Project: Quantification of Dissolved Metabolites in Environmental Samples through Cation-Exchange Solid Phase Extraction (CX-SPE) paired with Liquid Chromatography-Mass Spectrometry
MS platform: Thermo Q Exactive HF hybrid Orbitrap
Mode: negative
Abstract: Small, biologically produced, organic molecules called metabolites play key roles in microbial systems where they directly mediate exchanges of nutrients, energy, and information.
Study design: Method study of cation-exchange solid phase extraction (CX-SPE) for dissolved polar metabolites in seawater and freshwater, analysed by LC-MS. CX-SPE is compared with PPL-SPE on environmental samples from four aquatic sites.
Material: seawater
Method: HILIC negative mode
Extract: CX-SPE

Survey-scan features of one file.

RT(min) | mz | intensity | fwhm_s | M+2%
4.10 | 159.067 | 4.0e5 | 8 | -
4.10 | 134.035 | 3.9e5 | 13 | -
4.10 | 147.067 | 3.7e5 | 8 | -
4.17 | 61.987 | 2.2e6 | 36 | -
4.17 | 114.935 | 5.3e5 | 11 | -
4.17 | 139.006 | 4.1e5 | 52 | -
4.18 | 242.013 | 9.9e5 | 16 | 4
4.29 | 65.013 | 1.5e6 | 5 | -
4.29 | 91.029 | 1.4e6 | 6 | -
4.29 | 66.009 | 4.5e5 | 5 | -
4.31 | 200.002 | 4.4e5 | 18 | -
4.43 | 96.959 | 1.2e6 | 15 | -
4.43 | 155.942 | 1.1e6 | 14 | -
4.46 | 114.935 | 4.7e5 | 10 | -
4.56 | 163.062 | 4.4e5 | 7 | -
4.56 | 110.035 | 3.8e5 | 7 | -
4.57 | 168.992 | 3.7e5 | 51 | -
4.65 | 65.013 | 1.2e6 | 11 | -
4.65 | 92.024 | 7.8e5 | 4 | -
4.70 | 114.935 | 4.5e5 | 8 | -
4.72 | 227.997 | 2.4e6 | 61 | -
4.75 | 172.957 | 7.6e5 | 103 | -
4.79 | 171.066 | 7.9e5 | 20 | -
4.81 | 91.029 | 9.5e5 | 11 | -
4.81 | 107.043 | 4.1e5 | 6 | 18
4.98 | 114.935 | 4.7e5 | 57 | -
5.12 | 61.978 | 6.0e5 | 6 | -
5.17 | 179.087 | 2.5e6 | 24 | -
5.17 | 61.978 | 8.5e5 | 13 | -
5.22 | 62.114 | 4.7e5 | 6 | -
5.22 | 121.051 | 4.5e5 | 12 | -
5.22 | 130.040 | 4.2e5 | 12 | -
5.29 | 61.978 | 1.1e6 | 6 | -
5.29 | 126.904 | 3.7e5 | 8 | -
5.32 | 249.977 | 5.0e5 | 326 | -
5.37 | 126.904 | 5.3e5 | 16 | -
5.39 | 163.062 | 5.5e5 | 6 | -
5.39 | 157.051 | 4.4e5 | 6 | -
5.39 | 133.051 | 4.4e5 | 10 | -
5.40 | 106.040 | 1.2e7 | 5 | -
